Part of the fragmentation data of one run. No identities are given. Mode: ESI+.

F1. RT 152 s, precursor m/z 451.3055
strong (>30%): 72.036 98.996 157.053 174.071 205.056 333.170 389.257 389.303 390.255 399.204 433.245 434.249
medium (5-30%): 54.978 84.033 107.039 137.004 179.039 397.226

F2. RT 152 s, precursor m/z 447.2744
strong (>30%): 152.005 197.024 373.188 375.200 385.219 386.222 387.238 389.251 431.229
medium (5-30%): 69.026 71.010 91.008 107.034 109.052 121.048 137.012 152.993 157.031

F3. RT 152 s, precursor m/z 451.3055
strong (>30%): 68.988 94.029 121.021 158.996 341.151 377.218 389.256 390.248 433.249 434.242
medium (5-30%): 62.939 128.977 133.054 140.998 203.035 343.198 360.239 435.242

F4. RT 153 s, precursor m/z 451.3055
strong (>30%): 81.028 270.125 389.257 390.251 391.258
medium (5-30%): 73.983 93.022 119.040 135.001 177.041 248.046 341.174 360.196 377.220 407.277 433.240 434.242 435.171

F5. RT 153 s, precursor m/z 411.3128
strong (>30%): 69.027 71.005 79.009 81.024 93.023 95.038 107.037 108.042 111.031 119.037 121.052 135.064
medium (5-30%): 55.015 94.024 109.054 147.065 149.084 159.063

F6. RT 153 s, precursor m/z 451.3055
strong (>30%): 389.254
medium (5-30%): 55.013 62.938 71.023 97.056 113.009 119.032 124.053 215.083 235.074 263.116 264.111 371.252 378.210 379.211 390.260 433.240 434.248

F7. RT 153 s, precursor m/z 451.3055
strong (>30%): 81.023 93.026 93.993 109.049 133.050 216.052 227.085 319.102 389.242 389.269 419.184 433.241 434.245
medium (5-30%): 86.955 178.064 265.125 316.168 377.210

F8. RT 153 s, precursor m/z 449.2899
strong (>30%): 375.200 377.212 387.237 388.237 389.253 431.227
medium (5-30%): 68.006 93.020 97.027 109.054 186.062 203.037 213.055 281.078 376.211 390.268 404.226 433.242

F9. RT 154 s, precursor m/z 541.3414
strong (>30%): 95.038 109.052 121.015 121.048 147.064 149.055 150.042 151.043 164.052 192.059 203.095 205.086 218.093 228.061 241.101 335.157 482.244 483.246

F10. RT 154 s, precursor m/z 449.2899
strong (>30%): 387.236 389.258
medium (5-30%): 69.956 97.052 109.013 120.029 142.039 190.060 193.060 205.064 243.079 245.087 375.199 376.201 388.238 403.251 431.220 433.243

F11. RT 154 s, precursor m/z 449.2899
strong (>30%): 375.198 387.241 431.229
medium (5-30%): 83.037 93.023 211.059 265.081 287.125 331.151 340.159 357.176 367.199 369.218 376.194 388.236 389.255 413.229 433.249

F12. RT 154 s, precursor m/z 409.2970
strong (>30%): 107.037 109.052
medium (5-30%): 67.011 69.026 79.007 81.025 93.023 95.038 105.021 110.054 111.031 119.036 121.052 133.051 134.053 145.048 147.063 161.078

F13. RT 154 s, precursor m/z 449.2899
strong (>30%): 387.237 388.236 431.228
medium (5-30%): 72.037 107.040 183.032 203.076 207.026 261.120 279.129 296.177 375.198 377.180 377.225 390.248 391.259 432.242 433.230

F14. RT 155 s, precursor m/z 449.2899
strong (>30%): 68.012 375.203 387.238 388.235 431.224
medium (5-30%): 71.027 95.035 122.981 163.095 215.029 237.174 292.103 376.201 389.250 403.225 413.219 433.232 433.291

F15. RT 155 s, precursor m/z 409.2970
strong (>30%): 81.024 93.021 107.037 109.051
medium (5-30%): 55.013 68.992 69.026 95.039 99.031 105.023 110.052 111.031 119.035 121.050 123.065 133.051 149.044 161.081

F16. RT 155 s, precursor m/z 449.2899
strong (>30%): 375.198 387.236 388.241 431.224
medium (5-30%): 91.007 126.984 137.077 197.064 376.213 377.208 378.216 389.243 390.250 390.370 404.245 432.230 433.239 434.763

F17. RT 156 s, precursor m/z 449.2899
strong (>30%): 375.199 387.236 388.241 431.224
medium (5-30%): 76.994 94.023 119.041 136.992 179.021 179.053 334.200 345.312 363.151 376.201 389.242 404.232 405.250 433.239

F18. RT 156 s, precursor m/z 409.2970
strong (>30%): 81.025 93.023 109.053
medium (5-30%): 69.028 71.005 94.027 95.039 97.018 105.024 107.037 110.056 111.034 119.035 121.050 122.053 133.050 147.063 159.065

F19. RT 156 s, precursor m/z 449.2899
strong (>30%): 387.236
medium (5-30%): 93.022 95.037 228.077 375.201 376.202 388.242 431.223 432.226
weak (<5%): 129.040 134.049 151.060 164.014 164.055 191.036 403.227

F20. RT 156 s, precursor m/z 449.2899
strong (>30%): 375.201 387.238 388.245
medium (5-30%): 94.016 124.991 210.043 356.157 376.199 389.237 403.233 431.222 432.227
weak (<5%): 124.034 207.062 238.029 264.227 375.254

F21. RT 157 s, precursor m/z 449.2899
strong (>30%): 375.197 387.237 388.235
medium (5-30%): 59.007 123.069 141.040 175.096 188.020 194.049 194.074 239.031 243.081 376.202 389.243 431.230 432.225 432.254 433.242

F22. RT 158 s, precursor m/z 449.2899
strong (>30%): 375.198 387.237 388.239 431.227
medium (5-30%): 81.027 147.064 193.055 207.039 232.089 376.205 377.219 378.224 389.254 413.202 413.230 432.227 433.244 446.266

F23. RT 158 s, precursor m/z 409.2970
strong (>30%): 81.025 93.025 109.053
medium (5-30%): 56.994 67.013 69.027 71.005 95.040 107.038 110.059 119.037 121.052 133.050 135.063 139.021 141.039 147.064 160.064

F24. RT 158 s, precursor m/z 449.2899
strong (>30%): 93.024 375.202 376.199 387.237 431.235
medium (5-30%): 82.965 96.983 135.053 141.040 168.029 182.099 209.043 361.200 388.251 389.166 389.250 432.236 433.242

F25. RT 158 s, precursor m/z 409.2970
strong (>30%): 107.038 109.052
medium (5-30%): 55.014 67.011 69.027 71.006 81.024 83.041 85.018 93.023 95.037 105.021 110.055 111.033 119.034 121.050 133.049 147.063

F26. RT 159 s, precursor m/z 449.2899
strong (>30%): 387.238
medium (5-30%): 151.045 187.025 192.064 208.029 375.198 376.202 388.241 389.197 389.239 431.242 432.229
weak (<5%): 121.010 166.077 193.056 197.068 205.062 276.029

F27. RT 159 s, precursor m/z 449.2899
strong (>30%): 375.199 387.237 388.239
medium (5-30%): 97.051 248.088 376.202 431.227 432.231
weak (<5%): 72.036 105.018 164.017 207.032 230.993 377.209

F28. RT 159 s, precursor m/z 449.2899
strong (>30%): 387.241
medium (5-30%): 98.995 375.201 376.207 388.240 431.238 432.226 433.251
weak (<5%): 83.037 192.057 229.960 320.157 331.162 404.232 433.226

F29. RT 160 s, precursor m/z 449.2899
strong (>30%): 375.198 387.238 388.238
medium (5-30%): 75.000 83.002 84.983 110.989 134.990 205.060 205.098 218.093 223.079 261.085 317.144 376.199 389.249 431.226 432.231

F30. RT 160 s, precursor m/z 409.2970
strong (>30%): 109.052
medium (5-30%): 69.026 71.005 81.023 85.019 91.006 93.022 94.998 95.038 105.020 107.037 111.033 119.034 121.054 127.060 133.049 145.049 147.062

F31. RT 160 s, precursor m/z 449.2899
strong (>30%): 387.238 388.241
medium (5-30%): 81.023 95.006 95.039 113.007 126.978 178.035 195.016 369.229 375.201 376.204 389.241 403.237 431.235 433.226
weak (<5%): 375.449 377.203

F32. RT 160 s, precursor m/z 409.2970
strong (>30%): 81.024 93.023 105.021 107.037 109.052 121.050
medium (5-30%): 67.011 69.027 83.037 91.007 95.037 97.018 108.039 111.029 119.036 133.050 146.051 177.115

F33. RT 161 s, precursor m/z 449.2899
strong (>30%): 375.204 387.236 431.225
medium (5-30%): 71.999 95.036 151.065 163.060 179.056 197.021 218.094 219.059 227.032 234.087 288.145 377.208 389.263 414.230 432.272

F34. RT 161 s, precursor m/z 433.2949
strong (>30%): 66.971 69.024 79.006 81.024 83.005 85.056 95.005 95.038 99.030 107.034 144.031 147.025 179.043 232.009 240.130 309.110 354.118 397.223

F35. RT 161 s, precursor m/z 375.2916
strong (>30%): 55.013 56.992 57.028 69.026 81.023 93.023 95.039 105.021 107.035 109.051 119.034 135.064
medium (5-30%): 79.010 111.030 121.050 133.050 147.067 292.148

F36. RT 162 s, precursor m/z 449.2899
strong (>30%): 80.985 121.050 125.012 150.011 150.988 247.047 339.232 387.243 388.235 431.222 432.230
medium (5-30%): 108.028 152.996 157.950 178.970 227.048 238.051 376.191

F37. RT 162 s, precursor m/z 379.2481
strong (>30%): 81.023 104.974 124.997 136.076
medium (5-30%): 84.035 84.984 93.022 94.029 109.013 119.032 121.058 145.035 161.039 168.046 196.026 212.082 287.088 355.063

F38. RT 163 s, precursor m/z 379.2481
strong (>30%): 53.000 55.016 81.025 93.021 105.020 107.037 109.016 109.053 119.039 137.083
medium (5-30%): 136.074 151.016 159.063 291.104 363.162
weak (<5%): 107.058

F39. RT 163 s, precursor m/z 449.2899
strong (>30%): 71.006 73.977 81.026 107.036 137.044 161.039 169.057 183.064 197.071 226.111 262.053 281.084 315.152 375.202 387.233 388.239 431.227
medium (5-30%): 159.061

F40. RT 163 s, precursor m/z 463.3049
strong (>30%): 95.041 157.032 375.198 376.205 401.214
medium (5-30%): 71.005 97.052 98.995 109.052 150.014 153.035 154.004 279.100 281.078 347.171 376.161 431.181 446.247

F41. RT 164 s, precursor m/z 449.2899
strong (>30%): 124.969 375.197 387.234 431.227
medium (5-30%): 55.016 57.029 84.981 87.000 117.005 122.988 133.046 145.044 150.012 150.035 162.032 264.112 376.212 388.243

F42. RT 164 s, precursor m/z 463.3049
strong (>30%): 375.200
medium (5-30%): 55.014 56.015 68.005 83.005 109.049 111.033 150.015 175.091 201.061 275.101 290.050 333.196 347.160 372.164 376.196 447.212 448.206

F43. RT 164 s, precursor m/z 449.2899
strong (>30%): 56.016 79.008 105.020 111.033 125.006 135.063 137.004 263.072 263.102 331.136 381.190 387.233 388.235 399.202 413.220 431.224
medium (5-30%): 107.033 168.030

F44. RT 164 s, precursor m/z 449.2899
strong (>30%): 66.002 69.024 81.011 105.007 109.052 111.030 123.029 145.052 154.999 172.058 198.016 331.138 349.146 355.211 357.188 399.206 417.216 432.226

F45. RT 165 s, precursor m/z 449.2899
strong (>30%): 56.010 93.019 108.975 153.006 199.083 276.856 287.148 288.143 305.121 331.134 349.148 353.175 369.224 375.210 377.208 387.231 397.231 399.191

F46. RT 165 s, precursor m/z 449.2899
strong (>30%): 55.013 69.024 121.011 123.069 129.018 153.078 196.060 197.020 205.047 287.141 329.122 331.139 359.208 375.195 387.247 393.216 417.214 431.222

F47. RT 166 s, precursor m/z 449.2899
strong (>30%): 55.011 80.985 93.021 124.969 188.057 208.057 235.114 279.106 288.143 338.162 349.106 349.150 370.227 388.234 400.212 415.250 417.212 431.223

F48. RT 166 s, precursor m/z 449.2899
strong (>30%): 95.970 109.049 124.968 431.231
medium (5-30%): 94.997 95.035 96.004 105.020 107.038 120.045 133.045 134.982 165.038 197.024 225.026 237.045 387.228 388.233

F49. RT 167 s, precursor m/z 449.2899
strong (>30%): 95.971 124.969 135.998 185.078 197.021 375.200 387.237
medium (5-30%): 91.007 93.020 108.042 126.010 149.082 153.036 173.038 223.093 244.068 245.058 282.095

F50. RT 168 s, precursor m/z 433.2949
strong (>30%): 55.016 57.997 94.020 95.036 106.983 112.060 135.032 135.065 136.990 163.062 173.047 177.073 180.085 235.075 277.088 317.150 415.231 416.232

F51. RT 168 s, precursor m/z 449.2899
strong (>30%): 55.013 93.023 159.980 207.045 287.142 324.161 367.200 375.201 387.238 431.232 432.232
medium (5-30%): 112.060 123.046 124.973 172.032 231.036 281.079 351.210

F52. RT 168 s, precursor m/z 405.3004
strong (>30%): 57.028 69.028 81.024 93.023 95.039 107.036 109.050 111.032 121.052 123.028 132.024 137.049 147.067 163.091
medium (5-30%): 79.010 119.033 135.070 138.052

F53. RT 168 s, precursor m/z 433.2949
strong (>30%): 91.008 95.038 97.014 121.011 176.082 191.082 221.068 271.072 334.176 398.215 415.233 416.238
medium (5-30%): 135.065 149.079 204.107 217.008 229.106 376.160

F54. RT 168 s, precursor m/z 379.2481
strong (>30%): 79.009 95.002 98.934 105.021 107.037 109.013 109.054 110.055 115.004 121.049 125.006 132.031 135.012 137.053 149.966 195.050 297.099
medium (5-30%): 186.082

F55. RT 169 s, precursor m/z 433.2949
strong (>30%): 55.015 81.027 84.034 105.019 109.053 133.048 137.078 146.060 149.080 173.078 243.124 253.084 281.085 389.179 403.203 415.229 416.240
medium (5-30%): 67.012

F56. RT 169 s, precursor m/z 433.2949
strong (>30%): 107.041 121.048 415.238 416.242
medium (5-30%): 71.043 79.009 80.998 88.029 112.966 125.003 125.972 133.011 140.061 149.041 179.012 323.136 375.156 389.210

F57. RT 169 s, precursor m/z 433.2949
strong (>30%): 87.996 177.081 235.075 415.231 416.233 416.255
medium (5-30%): 69.027 79.009 81.023 83.037 95.039 106.005 109.050 133.047 142.045 174.978 301.163 362.151

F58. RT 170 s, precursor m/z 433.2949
strong (>30%): 121.013 125.969 126.981 149.045 203.125 233.082 287.142 415.228 416.237
medium (5-30%): 95.966 165.034 176.064 219.091 323.160 361.138 389.168 398.220 415.273

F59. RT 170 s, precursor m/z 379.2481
strong (>30%): 81.023 82.020 91.004 107.041 108.043 159.062 291.134
medium (5-30%): 84.042 84.980 93.023 95.034 104.020 109.050 177.081 201.038 220.147 292.143 366.232

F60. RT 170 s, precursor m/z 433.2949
strong (>30%): 121.055 133.052 179.037 180.040 207.042 223.003 230.101 415.232 416.233 418.044
medium (5-30%): 57.029 73.023 124.971 187.105 346.145 371.453

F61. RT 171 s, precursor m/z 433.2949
strong (>30%): 415.234
medium (5-30%): 55.013 95.036 97.017 110.055 147.063 165.017 173.081 210.086 248.078 324.170 342.188 372.252 384.760 416.229 417.231 417.260
weak (<5%): 416.088

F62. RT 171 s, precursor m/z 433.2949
strong (>30%): 67.011 95.037 107.031 109.060 121.050 124.968 145.008 172.981 191.085 345.146 389.230 415.230 416.231
medium (5-30%): 131.035 148.981 207.047 245.057 349.184

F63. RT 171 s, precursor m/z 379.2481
strong (>30%): 79.009 105.024 107.000 107.036 108.004 134.054 149.049 172.063 172.992 173.999 194.041 291.133
medium (5-30%): 84.039 121.040 135.978 159.069 171.058 295.094

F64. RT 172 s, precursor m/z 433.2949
strong (>30%): 67.011 94.961 133.046 134.043 170.022 181.071 185.080 415.230 416.233
medium (5-30%): 84.984 119.039 126.985 248.101 317.150 341.170 354.233 359.198 390.219

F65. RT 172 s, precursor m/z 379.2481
strong (>30%): 69.027 79.009 93.022 162.081 173.992 243.118
medium (5-30%): 56.993 67.010 83.039 105.021 121.051 129.001 149.078 159.061 165.080 176.101 201.106 335.198

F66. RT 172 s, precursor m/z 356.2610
strong (>30%): 109.053 152.018
medium (5-30%): 55.014 67.012 69.026 79.009 81.025 91.006 93.022 95.038 106.017 107.036 121.050 123.066 134.008 135.064 149.078 163.093

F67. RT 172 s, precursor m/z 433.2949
strong (>30%): 72.036 81.023 83.043 86.047 109.048 114.011 121.048 126.001 147.029 159.066 193.024 231.117 238.102 346.156 353.225 415.232 416.231
medium (5-30%): 310.208

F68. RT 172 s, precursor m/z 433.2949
strong (>30%): 57.032 121.001 135.028 149.052 164.046 313.130 345.167 353.221 389.213 415.230 416.235
medium (5-30%): 55.016 98.011 105.020 111.028 112.005 347.166 360.214

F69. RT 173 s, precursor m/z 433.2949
strong (>30%): 69.030 95.039 135.065 144.023 151.057 345.150 415.248
medium (5-30%): 52.998 106.998 122.990 129.085 159.070 188.940 271.059 354.196 389.216 397.223 400.208

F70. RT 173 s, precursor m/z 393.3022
strong (>30%): 55.014 67.009 69.028 81.025 91.008 93.022 95.039 105.021 107.036 109.052 119.035 121.051 131.036 149.042
medium (5-30%): 54.977 68.989 97.051 147.063

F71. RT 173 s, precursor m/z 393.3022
strong (>30%): 69.027 81.024 93.024 95.038 109.053
medium (5-30%): 55.014 57.030 67.013 68.993 83.040 105.021 107.037 111.031 119.038 121.051 123.063 135.026 143.032

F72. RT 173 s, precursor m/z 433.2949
strong (>30%): 95.036 124.966 125.005 131.036 192.994 197.031 209.057 224.094 235.074 281.167 301.167 314.196 353.162 396.913 415.232 416.236 417.246
medium (5-30%): 397.218

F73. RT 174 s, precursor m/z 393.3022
strong (>30%): 55.014 69.028 81.025 93.023 95.039 107.038 109.053
medium (5-30%): 67.012 83.040 91.006 105.023 119.034 121.051 137.042 139.025 145.051 147.065 149.079

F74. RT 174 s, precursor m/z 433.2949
strong (>30%): 93.024 131.041 136.026 179.101 205.037 360.192 372.244 388.241 389.220 415.233 416.238 417.239
medium (5-30%): 71.006 98.994 131.095 143.028 223.070 237.066

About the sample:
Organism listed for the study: Marine sponges, algae and tunicates
Study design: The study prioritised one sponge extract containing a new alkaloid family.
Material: marine sponge n-BuOH extract
Extract: n-BuOH partition of EtOH extract
Method: UPLC-QTOF MS/MS, Agilent 6545
Study: Marine Specimens Lab
